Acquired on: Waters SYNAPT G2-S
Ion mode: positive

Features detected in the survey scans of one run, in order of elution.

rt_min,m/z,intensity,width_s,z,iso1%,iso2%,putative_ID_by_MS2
3.94,189.091,3.6e3,15,-,-,-,
3.94,407.132,3.0e3,15,-,-,-,
3.94,185.115,2.6e3,20,-,-,-,
3.94,423.126,2.6e3,28,1,15,-,
4.02,273.076,1.5e4,12,-,-,-,
4.02,425.177,2.8e3,16,-,-,-,
4.16,265.105,8.2e3,25,1,13,-,
4.16,471.184,4.0e3,25,-,-,-,
4.22,197.081,1.9e4,16,-,-,-,C10H13O4+
4.22,227.059,1.3e4,13,-,-,-,
4.22,211.094,1.3e4,13,-,-,-,
4.22,161.060,8.6e3,25,-,-,-,
4.22,333.131,4.1e3,25,-,-,-,
4.22,133.065,3.4e3,16,-,-,-,
4.22,431.131,3.1e3,25,-,-,-,
4.22,399.163,3.1e3,23,-,-,-,
4.22,358.221,2.8e3,20,-,-,-,
4.22,135.081,2.4e3,20,-,-,-,
4.30,280.154,3.2e4,23,-,-,-,C15H22NO4+
4.35,130.066,4.5e4,23,-,-,-,
4.35,274.201,3.4e4,20,-,-,-,
4.35,409.146,5.3e3,16,1,17,-,
4.41,254.139,2.0e4,12,-,-,-,
4.41,315.129,1.6e4,15,-,-,-,
4.41,147.077,1.4e4,12,-,-,-,
4.41,125.097,1.2e4,20,-,-,-,
4.41,176.071,1.1e4,20,-,-,-,
4.41,328.211,8.2e3,15,-,-,-,
4.41,267.121,7.3e3,20,-,-,-,
4.41,253.155,4.5e3,20,-,-,-,
4.41,185.024,4.2e3,15,-,-,-,
4.41,265.122,3.9e3,12,-,-,-,
4.41,455.186,2.4e3,33,1,28,-,
4.49,369.152,1.6e6,17,1,15,2,
4.49,293.147,6.3e5,12,1,12,1,
4.49,271.165,1.6e5,12,1,12,-,
4.49,311.149,1.4e5,17,-,-,-,
4.49,385.124,4.5e4,17,-,-,-,
4.49,265.144,3.5e4,25,-,-,-,
4.49,135.117,3.4e4,17,-,-,-,
4.49,130.050,3.2e4,12,1,8,-,
4.49,107.086,2.5e4,17,-,-,-,
4.49,193.121,2.3e4,17,-,-,-,
4.49,247.133,2.0e4,23,-,-,-,
4.49,153.128,2.0e4,20,-,-,-,
4.49,391.133,1.7e4,17,-,-,-,
4.49,184.057,1.5e4,20,-,-,-,
4.49,275.127,1.5e4,17,-,-,-,
4.49,400.081,1.3e4,28,-,-,-,
4.49,118.066,6.3e3,17,-,-,-,
4.49,249.148,5.7e3,28,-,-,-,
4.49,219.138,5.2e3,17,-,-,-,
4.49,105.070,5.0e3,17,-,-,-,
4.49,123.081,4.1e3,28,-,-,-,
4.49,163.112,4.0e3,20,-,-,-,
4.49,301.162,3.7e3,23,-,-,-,
4.49,172.977,3.6e3,17,-,-,-,
4.49,223.132,3.5e3,17,-,-,-,
4.49,141.019,3.5e3,32,-,-,-,
4.49,199.022,3.2e3,25,-,-,-,
4.49,201.127,3.2e3,20,-,-,-,
4.49,177.128,3.2e3,13,-,-,-,
4.49,133.102,3.1e3,17,-,-,-,
4.49,145.102,3.0e3,17,-,-,-,
4.49,147.117,3.0e3,13,-,-,-,
4.49,205.123,2.7e3,36,-,-,-,
4.49,159.117,2.7e3,17,-,-,-,
4.49,143.086,2.6e3,28,-,-,-,
4.49,119.086,2.5e3,17,-,-,-,
4.49,202.068,2.5e3,13,-,-,-,
4.49,203.107,2.5e3,25,-,-,-,
4.55,429.173,7.8e4,20,1,17,3,
4.55,269.136,1.1e4,20,-,-,-,
4.55,445.142,7.7e3,12,1,19,-,
4.55,197.081,6.4e3,20,-,-,-,
4.55,223.073,6.4e3,16,-,-,-,
4.55,253.142,6.3e3,28,-,-,-,
4.55,149.133,5.0e3,20,-,-,-,
4.55,195.138,2.6e3,12,-,-,-,
4.69,235.133,3.5e3,20,-,-,-,
4.69,387.161,2.7e3,16,-,-,-,
4.77,369.152,5.0e5,15,1,15,-,
4.77,311.149,3.3e4,15,-,-,-,
4.77,193.062,2.4e4,12,-,-,-,
4.77,385.122,2.0e4,15,-,-,-,
4.77,391.133,1.8e4,15,1,18,-,
4.77,293.138,1.7e4,15,1,16,-,
4.77,184.057,1.1e4,15,-,-,-,
4.77,135.117,1.1e4,15,-,-,-,
4.77,265.143,1.1e4,15,-,-,-,
4.77,286.201,1.0e4,15,1,17,-,
4.77,193.120,9.2e3,15,-,-,-,
4.77,107.086,8.9e3,20,-,-,-,
4.77,153.128,5.6e3,23,-,-,-,
4.77,283.154,5.5e3,28,-,-,-,
4.77,401.087,4.4e3,23,-,-,-,
4.77,231.138,2.9e3,15,-,-,-,
4.77,407.168,2.4e3,12,-,-,-,
4.82,328.212,1.5e4,20,1,20,-,
4.82,333.131,4.3e3,23,-,-,-,
4.88,195.912,4.1e3,93,-,-,-,
4.88,473.239,4.0e3,12,-,-,-,
4.88,121.066,4.0e3,20,-,-,-,
5.02,330.227,9.9e4,13,-,-,-,
5.02,369.152,2.9e4,16,-,-,-,
5.02,391.134,3.2e3,16,-,-,-,
5.02,457.204,2.9e3,16,-,-,-,
5.02,193.121,2.5e3,21,-,-,-,
5.10,267.120,6.9e4,16,1,13,-,
5.10,303.086,2.6e4,13,-,-,-,
5.10,449.177,8.6e3,16,1,22,-,
5.10,501.099,7.6e3,24,-,-,-,
5.10,180.102,7.0e3,16,-,-,-,
5.10,209.117,6.6e3,21,-,-,-,
5.10,305.185,3.9e3,16,-,-,-,
5.10,289.102,3.0e3,16,-,-,-,
5.10,191.107,2.7e3,16,-,-,-,
5.35,286.201,1.7e6,12,1,14,-,
5.35,227.128,5.4e4,12,-,-,-,
5.35,249.110,9.6e3,12,-,-,-,
5.35,429.172,3.6e3,23,-,-,-,
5.35,407.165,3.3e3,20,-,-,-,
5.35,125.097,2.4e3,20,-,-,-,
5.42,137.988,3.9e3,218,-,-,-,
5.48,363.105,5.0e3,16,-,-,-,
5.48,113.964,3.0e3,213,-,-,-,
5.48,223.095,2.8e3,33,-,-,-,
5.56,463.157,2.4e5,16,-,-,-,C21H28NaO10+
5.56,170.060,1.1e5,13,1,12,-,
5.56,151.076,7.7e4,20,-,-,-,
5.56,247.133,2.8e4,16,-,-,-,
5.56,265.143,1.2e4,20,-,-,-,
5.56,115.055,5.0e3,16,-,-,-,
5.56,203.107,4.0e3,16,-,-,-,
5.70,328.212,1.0e4,17,-,-,-,
5.70,407.167,5.4e3,25,-,-,-,
5.76,276.159,3.9e3,29,-,-,-,
5.76,305.185,3.3e3,17,-,-,-,
5.76,345.188,2.4e3,17,-,-,-,
5.81,306.170,1.8e5,25,-,-,-,C17H24NO4+
5.81,286.201,5.3e4,12,1,16,-,
5.81,247.096,1.4e4,28,-,-,-,
5.81,130.050,3.6e3,15,-,-,-,
5.81,125.097,3.5e3,15,-,-,-,
5.89,369.151,1.6e4,20,-,-,-,
5.89,130.065,7.3e3,32,-,-,-,
5.89,237.185,5.2e3,13,-,-,-,
5.89,267.120,4.7e3,33,-,-,-,
5.89,311.146,3.9e3,32,-,-,-,
5.89,452.191,3.9e3,12,-,-,-,
5.95,377.206,1.2e5,17,1,20,3,Enalapril; C20H28N2O5 [M+H]+
5.95,298.201,1.7e4,17,-,-,-,
5.95,234.149,6.9e3,17,-,-,-,
5.95,450.176,5.8e3,32,1,18,-,
5.95,269.136,5.4e3,17,-,-,-,
5.95,423.164,5.0e3,20,-,-,-,
5.95,431.183,5.0e3,20,-,-,-,
5.95,372.237,4.8e3,17,-,-,-,
5.95,303.169,4.3e3,17,-,-,-,
5.95,399.189,3.6e3,13,-,-,-,
5.95,499.214,2.5e3,17,-,-,-,
6.03,330.227,3.8e5,17,1,14,-,C17H32NO5+
6.03,288.217,2.1e5,22,-,-,-,
6.03,463.156,3.9e4,12,-,-,-,C21H28NaO10+
6.03,477.172,2.8e4,32,-,-,-,
6.03,151.076,1.6e4,17,-,-,-,
6.03,165.091,1.6e4,17,-,-,-,
6.03,356.242,1.3e4,17,-,-,-,
6.03,229.143,1.3e4,17,-,-,-,
6.03,247.133,9.6e3,20,-,-,-,
6.03,293.136,8.7e3,17,-,-,-,
6.03,374.252,4.8e3,20,-,-,-,
6.03,201.127,3.1e3,37,-,-,-,
6.03,245.117,2.7e3,25,-,-,-,
6.09,455.188,1.4e4,17,1,21,-,
6.09,430.294,1.2e4,20,-,-,-,
6.09,435.198,6.4e3,17,-,-,-,
6.09,413.287,5.1e3,29,-,-,-,
6.09,221.154,3.9e3,58,-,-,-,
6.09,401.177,3.8e3,17,-,-,-,
6.09,385.146,3.4e3,29,-,-,-,
6.09,427.156,3.0e3,20,-,-,-,
6.09,201.164,2.9e3,42,-,-,-,
6.17,464.190,1.6e5,20,-,-,-,C23H30NO9+
6.17,347.221,7.3e4,25,-,-,-,
6.17,565.260,7.2e4,24,1,27,-,C27H42NaO11+
6.17,563.244,4.8e4,20,-,-,-,
6.17,329.211,3.5e4,25,-,-,-,
6.17,308.185,2.7e4,16,1,17,-,
6.17,313.215,2.1e4,29,-,-,-,
6.17,402.284,1.8e4,24,-,-,-,
6.17,271.205,1.6e4,29,1,21,-,
6.17,115.055,1.4e4,16,-,-,-,
6.17,507.257,1.3e4,37,-,-,-,
6.17,349.236,1.2e4,29,1,22,-,
6.17,486.173,9.8e3,20,-,-,-,
6.17,282.111,8.5e3,20,-,-,-,
6.17,157.050,7.5e3,20,-,-,-,
6.17,229.086,7.3e3,12,-,-,-,
6.17,117.070,5.6e3,16,-,-,-,
